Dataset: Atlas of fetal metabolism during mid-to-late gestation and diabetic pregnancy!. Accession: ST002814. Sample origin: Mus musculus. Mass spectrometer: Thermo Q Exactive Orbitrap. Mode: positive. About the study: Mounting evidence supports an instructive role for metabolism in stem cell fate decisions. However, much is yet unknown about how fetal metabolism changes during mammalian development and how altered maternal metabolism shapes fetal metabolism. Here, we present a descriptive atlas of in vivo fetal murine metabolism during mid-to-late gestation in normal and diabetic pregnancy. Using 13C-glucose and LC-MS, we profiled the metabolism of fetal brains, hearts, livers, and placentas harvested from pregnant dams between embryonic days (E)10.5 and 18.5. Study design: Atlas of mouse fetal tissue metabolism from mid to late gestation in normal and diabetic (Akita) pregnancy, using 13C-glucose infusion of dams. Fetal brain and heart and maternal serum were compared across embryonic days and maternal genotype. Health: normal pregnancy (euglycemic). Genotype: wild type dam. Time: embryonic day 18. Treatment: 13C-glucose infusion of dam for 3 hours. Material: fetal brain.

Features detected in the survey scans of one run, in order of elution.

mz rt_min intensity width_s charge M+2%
569.9527 10.70 1.7e4 27 - -
193.0341 10.70 1.7e4 20 - -
296.0972 10.70 1.6e4 17 - -
507.0272 10.70 1.6e4 24 - -
213.0708 10.70 1.6e4 13 - -
224.0758 10.70 1.4e4 17 - -
541.9811 10.70 1.4e4 20 - -
528.9234 10.70 1.4e4 24 - -
487.9957 10.70 1.2e4 14 - -
89.0714 10.70 1.0e4 127 - -
144.1382 10.70 8.4e3 20 - -
216.1228 10.70 6.9e3 45 - -
187.0963 10.70 6.8e3 83 - -
216.0192 10.75 1.1e5 20 - -
217.0226 10.75 8.7e4 20 - -
297.0562 10.75 6.1e4 24 - -
230.9899 10.75 5.8e4 17 - -
212.0683 10.75 5.5e4 17 - -
189.1868 10.75 2.7e4 24 - -
218.0259 10.75 2.7e4 20 - -
298.0594 10.75 2.6e4 24 - -
256.0297 10.75 2.5e4 24 - -
231.9929 10.75 2.2e4 13 - -
189.2265 10.75 2.0e4 17 - -
299.0626 10.75 2.0e4 20 - -
236.9979 10.75 1.9e4 27 - -
278.0115 10.75 1.9e4 24 - -
164.1280 10.75 1.7e4 31 - -
232.9967 10.75 1.5e4 13 - -
274.0402 10.75 1.1e4 20 - -
238.0013 10.75 8.2e3 17 - -
258.0363 10.75 7.7e3 13 - -
177.0545 10.75 6.3e3 48 - -
606.0831 10.81 4.9e4 20 1 22
264.0710 10.81 3.9e4 17 - -
243.0260 10.81 1.4e4 24 - -
286.0529 10.81 1.3e4 13 - -
368.0403 10.81 1.3e4 17 - -
609.0924 10.81 9.0e3 17 - -
225.0155 10.81 7.7e3 17 - -
225.1227 10.81 6.7e3 80 - -
341.0025 10.86 1.1e5 31 1 12
369.2488 10.86 9.6e4 27 1 -
406.1449 10.86 4.6e4 17 - -
384.9665 10.86 1.3e4 56 - -
344.0126 10.86 1.1e4 27 - -
363.9879 10.86 7.8e3 13 - -
240.9247 10.86 6.9e3 34 - -
322.9919 10.92 2.5e4 34 - -
185.1283 10.92 2.2e4 27 - -
347.0227 10.92 1.2e4 24 - -
118.0516 10.92 8.1e3 76 - -
400.9690 10.92 5.7e3 24 - -
483.9909 10.98 1.2e5 24 1 -
505.9579 10.98 4.1e4 24 - -
133.0929 10.98 2.3e4 25 - -
527.0332 10.98 1.7e4 18 - -
505.9738 10.98 1.2e4 24 - -
133.1184 10.98 1.1e4 14 - -
151.0864 10.98 8.3e3 94 - -
99.0557 10.98 7.2e3 53 - -
159.1239 10.98 5.9e3 53 - -
357.2488 11.03 9.4e4 27 1 -
155.0789 11.03 5.7e4 24 - -
306.0925 11.03 5.7e4 17 - -
464.0804 11.03 5.5e4 17 1 23
344.1842 11.03 5.0e4 21 - -
136.1071 11.03 3.2e4 24 - -
163.1075 11.03 2.5e4 28 - -
546.9854 11.03 2.2e4 21 - -
177.0609 11.03 2.0e4 21 - -
179.1283 11.03 1.9e4 24 - -
522.9868 11.03 1.7e4 27 - -
328.0743 11.03 1.7e4 17 - -
527.9403 11.03 1.7e4 28 - -
188.1755 11.03 1.3e4 66 - -
195.0590 11.03 1.1e4 21 - -
196.0930 11.03 1.0e4 21 - -
486.0620 11.03 1.0e4 14 - -
177.0866 11.03 9.2e3 24 - -
217.1794 11.03 5.7e3 70 - -
253.0967 11.03 5.5e3 17 - -
133.1368 11.10 4.0e4 28 - -
133.0797 11.10 3.4e4 28 - -
133.1134 11.10 3.3e4 21 - -
133.1024 11.10 2.7e4 21 - -
134.0943 11.10 2.7e4 24 - -
218.9839 11.10 2.4e4 170 - -
116.1045 11.10 8.9e3 24 - -
117.1388 11.10 6.0e3 28 - -
142.9480 11.15 5.9e4 124 - -
306.0749 11.15 3.6e4 18 - -
372.0344 11.15 2.9e4 25 - -
340.0622 11.15 1.2e4 28 - -
116.0842 11.15 9.5e3 17 - -
157.0857 11.15 6.2e3 39 - -
180.1017 11.15 6.0e3 56 - -
424.1011 11.21 2.9e4 14 - -
250.0376 11.21 1.5e4 28 - -
988.6476 11.21 1.2e4 32 - -
89.1078 11.21 1.2e4 83 - -
434.1396 11.21 8.4e3 14 - -
205.0040 11.21 7.1e3 70 - -
203.0064 11.27 4.4e4 127 - -
201.9725 11.27 1.8e4 83 - -
243.1575 11.27 8.7e3 25 - -
138.0661 11.27 4.6e3 25 - -
144.1018 11.33 2.7e4 39 - -
217.9498 11.33 1.9e4 76 - -
220.9247 11.33 1.6e4 73 - -
242.9990 11.33 1.5e4 83 - -
161.1341 11.33 1.1e4 21 - -
244.0331 11.33 9.0e3 66 - -
260.0101 11.33 9.0e3 84 - -
137.9802 11.33 6.0e3 46 - -
183.1101 11.39 3.6e4 25 - -
162.1254 11.39 1.7e4 25 - -
205.0923 11.39 1.2e4 18 - -
188.1390 11.39 1.1e4 25 - -
180.0617 11.39 1.1e4 70 - -
179.0275 11.39 8.8e3 53 - -
221.0169 11.39 8.4e3 114 - -
222.9205 11.39 8.3e3 53 - -
223.0899 11.39 7.1e3 14 - -
354.0351 11.39 6.1e3 63 - -
116.1071 11.39 5.3e3 39 - -
100.0397 11.39 5.0e3 35 - -
358.0290 11.44 7.0e4 21 - -
372.2153 11.44 4.9e4 25 - -
362.9844 11.44 4.4e4 28 - -
164.9299 11.44 2.4e4 76 - -
161.1060 11.44 2.3e4 25 - -
161.1819 11.44 2.0e4 21 - -
161.1520 11.44 1.9e4 18 - -
161.1213 11.44 1.7e4 21 - -
161.1227 11.44 1.4e4 21 - -
988.4707 11.44 1.3e4 46 - -
406.1449 11.44 1.3e4 14 - -
157.0283 11.44 1.0e4 121 - -
988.4091 11.44 9.3e3 21 - -
171.0885 11.44 6.9e3 42 - -
280.9833 11.44 6.7e3 70 - -
403.9973 11.44 6.6e3 39 - -
205.1181 11.44 5.5e3 35 - -
198.0071 11.44 5.3e3 46 - -
598.0668 11.50 9.6e4 18 1 14
160.0756 11.50 6.0e4 46 1 -
603.0238 11.50 3.1e4 18 - -
422.0349 11.50 9.6e3 18 - -
601.0764 11.50 9.1e3 14 - -
158.9219 11.50 8.7e3 90 - -
625.0058 11.50 7.2e3 18 - -
142.0516 11.50 6.0e3 42 - -
195.9741 11.50 5.5e3 46 - -
232.1176 11.50 5.5e3 32 - -
216.1230 11.50 5.4e3 35 - -
299.3048 11.50 4.9e3 35 - -
177.1021 11.56 7.3e4 46 1 -
212.1781 11.56 5.4e4 25 - -
405.0090 11.56 1.6e4 21 - -
988.7627 11.56 1.1e4 52 - -
140.0211 11.56 7.0e3 90 - -
106.9718 11.56 4.8e3 28 - -
160.1078 11.62 1.7e4 48 - -
203.1502 11.62 9.7e3 21 - -
643.9425 11.62 7.1e3 14 - -
193.0017 11.62 5.6e3 32 - -
171.1203 11.62 4.8e3 42 - -
523.9969 11.68 9.8e4 32 1 5
261.1205 11.68 2.5e4 80 - -
162.9289 11.68 1.8e4 70 - -
545.9791 11.68 1.6e4 21 - -
223.9540 11.68 1.6e4 70 - -
586.9927 11.68 1.4e4 32 - -
581.0030 11.68 1.2e4 32 - -
143.0484 11.68 8.5e3 104 - -
290.0340 11.68 8.1e3 60 - -
219.9829 11.68 6.8e3 49 - -
396.9148 11.68 5.7e3 32 - -
561.9436 11.68 5.7e3 18 - -
319.1604 11.68 5.3e3 21 - -
563.9762 11.74 2.8e4 35 1 -
562.9927 11.74 1.9e4 35 - -
144.9273 11.74 1.8e4 63 - -
585.9587 11.74 1.2e4 21 - -
168.9458 11.74 1.2e4 56 - -
203.0525 11.74 1.1e4 111 - -
291.0680 11.74 1.1e4 93 - -
545.9638 11.74 8.7e3 28 - -
198.0008 11.74 8.6e3 83 - -
177.9935 11.74 6.5e3 39 - -
225.0201 11.74 5.8e3 42 - -
242.9067 11.74 4.7e3 25 - -
100.0247 11.74 4.6e3 28 - -
122.0064 11.80 4.1e4 73 - -
128.9535 11.80 3.7e4 70 - -
120.9724 11.80 2.9e4 63 - -
209.0687 11.80 2.6e4 39 - -
186.9439 11.80 2.1e4 63 - -
275.0904 11.80 1.9e4 80 - -
